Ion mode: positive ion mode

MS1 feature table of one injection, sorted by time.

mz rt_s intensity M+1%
565.550 928 5.4e1 -
383.271 928 5.3e1 -
528.555 928 3.7e1 -
670.637 928 3.2e1 -
583.570 928 3.1e1 -
643.593 928 2.1e1 -
496.480 929 6.0e1 -
660.644 929 5.2e1 -
628.581 929 4.7e1 -
549.519 929 4.4e1 -
647.622 929 4.1e1 -
492.454 929 3.7e1 -
470.461 929 3.5e1 -
654.635 929 2.9e1 -
456.452 929 2.5e1 -
544.485 929 4.4e1 -
702.686 929 3.4e1 -
504.450 929 3.4e1 -
673.646 929 3.3e1 -
704.695 929 2.9e1 -
696.650 929 1.8e1 -
468.456 930 3.7e1 -
672.644 930 3.5e1 -
413.275 930 2.8e1 -
514.516 930 2.7e1 -
530.469 930 2.6e1 -
626.654 930 2.4e1 -
490.427 930 2.1e1 -
186.979 930 6.7e1 -
609.612 930 5.3e1 -
600.551 930 5.1e1 -
518.463 930 4.1e1 -
533.480 930 3.3e1 -
670.625 930 2.6e1 -
645.611 930 2.5e1 -
443.326 930 1.9e1 -
713.672 930 1.2e1 -
560.511 931 6.4e1 -
652.661 931 4.3e1 -
605.587 931 4.1e1 -
656.612 931 3.9e1 -
561.515 931 3.9e1 -
142.988 931 3.1e1 -
265.964 931 1.1e1 -
112.516 931 7.1e1 -
602.557 931 6.7e1 -
646.618 931 6.0e1 -
662.644 931 5.7e1 -
558.506 931 4.7e1 -
677.655 931 2.7e1 -
495.463 931 2.2e1 -
701.661 931 1.6e1 -
715.202 931 1.5e1 -
624.642 932 6.5e1 -
630.591 932 5.2e1 -
114.013 932 2.0e1 -
482.471 932 5.5e1 -
532.490 932 5.4e1 -
523.508 932 3.9e1 -
142.991 932 3.4e1 -
165.990 932 3.1e1 -
478.449 932 2.7e1 -
667.680 932 2.0e1 -
399.310 932 1.8e1 -
458.453 932 1.6e1 -
512.516 933 6.2e1 -
570.612 933 2.7e1 -
712.679 933 2.1e1 -
186.982 933 5.0e1 -
614.565 933 4.8e1 -
513.519 933 3.5e1 -
528.533 933 3.3e1 -
659.613 933 2.9e1 -
687.652 933 1.8e1 -
100.963 933 1.4e1 -
650.660 934 6.8e1 -
577.547 934 5.5e1 -
586.528 934 5.3e1 -
603.560 934 4.8e1 -
672.634 934 4.2e1 -
249.920 934 1.3e1 -
498.504 934 5.2e1 53
537.517 934 5.0e1 -
661.642 934 3.4e1 -
704.708 934 3.3e1 -
597.610 934 3.0e1 -
708.733 934 2.5e1 -
478.434 934 2.3e1 -
101.963 934 1.6e1 -
113.962 934 1.5e1 -
593.583 935 6.0e1 -
182.959 935 5.9e1 -
549.513 935 4.6e1 -
652.671 935 4.4e1 -
647.637 935 3.4e1 -
245.882 935 2.2e1 -
671.624 935 1.9e1 -
546.505 935 5.9e1 -
643.580 935 2.3e1 -
484.488 936 4.6e1 -
525.517 936 4.6e1 -
558.509 936 4.3e1 -
497.488 936 2.8e1 -
470.472 936 2.7e1 -
559.502 936 2.4e1 -
744.740 936 1.4e1 -
162.904 936 1.2e1 -
112.518 936 6.0e1 -
678.690 936 4.2e1 -
521.484 936 4.0e1 -
583.597 936 3.7e1 -
504.459 936 2.7e1 -
717.717 936 1.9e1 -
690.683 937 3.9e1 -
670.637 937 3.3e1 -
587.536 937 3.1e1 -
492.449 937 3.0e1 -
452.421 937 1.9e1 -
740.689 937 1.8e1 -
100.954 937 1.4e1 -
782.755 937 1.2e1 -
646.625 937 6.9e1 -
587.520 937 2.7e1 -
629.582 937 2.7e1 -
714.673 937 2.0e1 -
472.483 937 1.7e1 -
585.618 937 1.6e1 -
458.469 937 1.4e1 -
520.485 938 7.1e1 -
660.633 938 6.7e1 -
546.496 938 5.7e1 -
482.469 938 5.2e1 -
511.503 938 4.1e1 -
585.502 938 2.4e1 -
641.570 938 2.0e1 -
610.613 938 7.1e1 -
339.345 938 6.5e1 -
567.565 938 6.4e1 -
145.957 938 4.7e1 -
688.674 938 4.6e1 -
656.604 938 4.5e1 -
642.589 938 4.3e1 -
541.556 938 4.3e1 -
706.702 938 2.6e1 -
103.958 938 2.1e1 -
162.908 938 1.6e1 -
101.967 938 1.5e1 -
467.448 938 1.4e1 -
113.965 938 1.1e1 -
498.501 939 6.3e1 -
605.583 939 5.2e1 -
569.580 939 5.1e1 -
628.584 939 4.9e1 -
603.570 939 4.7e1 -
528.546 939 3.4e1 -
722.709 939 2.4e1 -
385.342 939 2.4e1 -
671.635 939 2.2e1 -
476.420 939 2.1e1 -
465.256 939 2.0e1 -
507.266 939 4.4e1 -
527.537 939 3.6e1 -
613.537 939 2.6e1 -
481.442 939 1.7e1 -
563.530 940 5.4e1 -
506.471 940 4.6e1 -
673.638 940 3.6e1 -
704.693 940 3.5e1 -
499.495 940 2.9e1 -
612.647 940 2.7e1 -
571.581 940 1.6e1 -
185.113 940 1.1e1 -
633.609 940 4.4e1 -
561.509 940 3.5e1 -
243.885 940 3.4e1 -
519.464 940 2.5e1 -
756.722 940 1.8e1 -
734.750 940 1.7e1 -
742.692 940 1.5e1 -
557.468 940 1.2e1 -
542.552 941 4.1e1 -
470.478 941 2.8e1 -
689.672 941 2.8e1 -
453.779 941 1.9e1 -
754.721 941 1.5e1 -
662.654 941 6.9e1 -
638.646 941 6.3e1 -
572.516 941 5.5e1 -
110.021 941 1.7e1 -
546.498 942 6.1e1 -
628.573 942 4.9e1 -
586.541 942 4.9e1 -
688.658 942 4.6e1 -
672.643 942 4.4e1 -
504.450 942 3.2e1 -
708.725 942 2.9e1 -
653.648 942 2.8e1 -
732.721 942 2.4e1 -
746.732 942 1.9e1 -
249.913 942 1.6e1 -
129.989 942 1.1e1 -
581.566 942 6.5e1 -
537.514 942 5.6e1 -
506.461 942 5.5e1 -
603.561 942 5.0e1 -
484.477 942 3.9e1 -
617.570 942 3.8e1 -
509.489 942 3.4e1 -
601.555 942 2.7e1 -
224.987 942 1.4e1 -
605.576 943 5.3e1 -
678.682 943 5.1e1 -
702.683 943 4.5e1 -
142.987 943 2.9e1 -
243.880 943 2.7e1 -
585.521 943 2.4e1 -
726.683 943 1.8e1 -
646.613 943 6.6e1 -
660.643 943 6.5e1 -
492.451 943 3.2e1 -
712.659 943 2.9e1 -
705.711 943 2.2e1 -
245.882 943 1.8e1 -
362.923 943 1.3e1 -
100.953 943 1.2e1 -
140.995 944 6.2e1 -
666.677 944 4.7e1 -
532.483 944 4.4e1 -
544.490 944 3.0e1 -
763.420 944 2.0e1 -
138.981 944 1.8e1 -
450.400 944 1.5e1 -
301.143 944 1.4e1 -
674.653 944 4.9e1 -
647.630 944 4.5e1 -
226.952 944 4.2e1 -
698.655 944 3.1e1 58
533.487 944 2.9e1 -
265.967 944 2.4e1 -
719.702 944 1.7e1 -
655.591 944 1.7e1 -
284.908 944 1.5e1 -
539.536 945 5.5e1 -
413.279 945 3.4e1 -
714.673 945 3.3e1 -
529.562 945 1.9e1 -
430.922 945 1.8e1 -
136.017 945 1.7e1 -
713.683 945 1.6e1 -
355.281 945 1.5e1 -
581.581 945 5.7e1 -
635.629 945 4.9e1 -
518.465 945 4.7e1 -
625.639 945 3.6e1 -
546.506 946 6.1e1 -
686.657 946 4.8e1 -
649.648 946 4.1e1 -
690.675 946 3.8e1 -
716.702 946 3.3e1 -
613.553 946 2.9e1 -
758.726 946 1.0e1 -
505.260 946 5.3e1 -
492.459 946 3.4e1 -
500.506 946 3.1e1 -
468.459 946 2.8e1 -
559.493 946 2.8e1 -
740.701 946 2.6e1 -
103.960 946 2.0e1 -
627.646 946 1.9e1 -
138.978 946 1.8e1 -
565.551 947 7.1e1 -
551.534 947 6.5e1 -
182.961 947 5.7e1 -
658.620 947 5.3e1 -
525.507 947 4.9e1 -
637.639 947 4.4e1 -
615.551 947 3.2e1 -
499.509 947 2.3e1 -
478.442 947 2.1e1 -
490.442 947 1.8e1 -
136.022 947 1.8e1 -
110.017 947 1.3e1 -
633.618 947 4.8e1 -
571.484 947 1.9e1 -
754.705 947 1.6e1 -
450.407 947 1.5e1 -
365.105 947 1.4e1 -
532.480 948 4.8e1 -
678.669 948 4.7e1 -
575.535 948 4.7e1 -
544.478 948 3.3e1 -
543.561 948 1.6e1 -
101.008 948 1.4e1 -
664.664 948 6.1e1 -
505.248 948 5.0e1 -
101.012 948 1.5e1 -
537.525 949 5.2e1 -
672.641 949 5.2e1 -
395.216 949 3.9e1 21
518.474 949 3.8e1 -
492.447 949 3.4e1 -
700.673 949 3.2e1 -
422.311 949 1.4e1 -
656.600 949 5.2e1 -
663.663 949 3.7e1 -
718.713 949 2.9e1 -
687.662 949 2.2e1 -
516.445 949 2.1e1 -
110.019 949 1.6e1 -
591.564 950 6.7e1 -
496.488 950 6.5e1 -
653.652 950 3.5e1 -
513.518 950 2.6e1 -
443.321 950 2.6e1 -
479.435 950 1.9e1 -
543.580 950 1.2e1 -
614.567 950 6.1e1 56
600.544 950 6.0e1 -
658.629 950 5.7e1 -
549.517 950 5.0e1 -
637.627 950 4.7e1 -
547.504 950 3.1e1 -
142.991 950 3.1e1 -
468.452 950 3.0e1 -
655.599 950 2.6e1 -
671.616 950 2.4e1 -
726.679 950 2.3e1 -
628.575 951 6.2e1 -
675.658 951 4.5e1 -
441.317 951 3.9e1 -
698.651 951 2.9e1 -
504.456 951 2.9e1 -
571.475 951 1.2e1 -
676.672 951 5.9e1 66
661.651 951 4.5e1 -
645.607 951 4.2e1 -
649.632 951 4.2e1 -
158.967 951 3.4e1 -
452.417 951 2.2e1 -
436.370 951 1.9e1 -
485.481 951 1.8e1 -
129.988 951 1.7e1 -
617.581 952 5.0e1 -
657.599 952 3.8e1 -
654.591 952 3.2e1 -
705.699 952 3.1e1 -
715.688 952 1.9e1 -
115.962 952 1.4e1 -
147.930 952 1.4e1 -
638.641 952 7.0e1 -
664.674 952 6.5e1 -
496.480 952 6.1e1 -
688.670 952 4.6e1 -
507.267 952 2.6e1 -
736.722 952 1.9e1 -
713.672 952 1.3e1 -
408.350 952 1.3e1 -
652.663 953 5.6e1 -
623.622 953 5.5e1 -
642.586 953 5.2e1 -
589.549 953 5.2e1 -
112.517 953 4.4e1 -
486.500 953 2.7e1 -
523.499 953 3.9e1 -
485.346 953 3.5e1 -
718.720 953 3.2e1 -
559.501 953 2.6e1 -
407.326 954 4.2e1 -
583.587 954 3.4e1 -
146.978 954 2.9e1 -
699.660 954 1.8e1 -
553.550 954 6.9e1 -
570.582 954 4.9e1 -
561.517 954 4.6e1 -
670.622 954 4.2e1 -
612.546 954 3.5e1 -
726.681 954 2.4e1 -
471.334 954 1.9e1 -
186.149 954 1.9e1 -
624.635 955 7.1e1 -
676.660 955 5.9e1 -
586.535 955 5.8e1 -
614.556 955 5.8e1 -
728.702 955 2.5e1 -
362.931 955 1.7e1 -
383.306 955 4.6e1 -
488.422 955 1.5e1 -
531.381 955 1.5e1 -
105.955 955 1.4e1 -
541.550 956 5.8e1 -
600.546 956 5.8e1 -
644.602 956 5.6e1 -
702.692 956 4.6e1 -
500.523 956 2.7e1 -
507.472 956 1.9e1 -
101.509 956 1.3e1 -
563.535 956 6.2e1 -
494.465 956 5.0e1 -
511.507 956 3.7e1 -
514.534 956 3.5e1 -
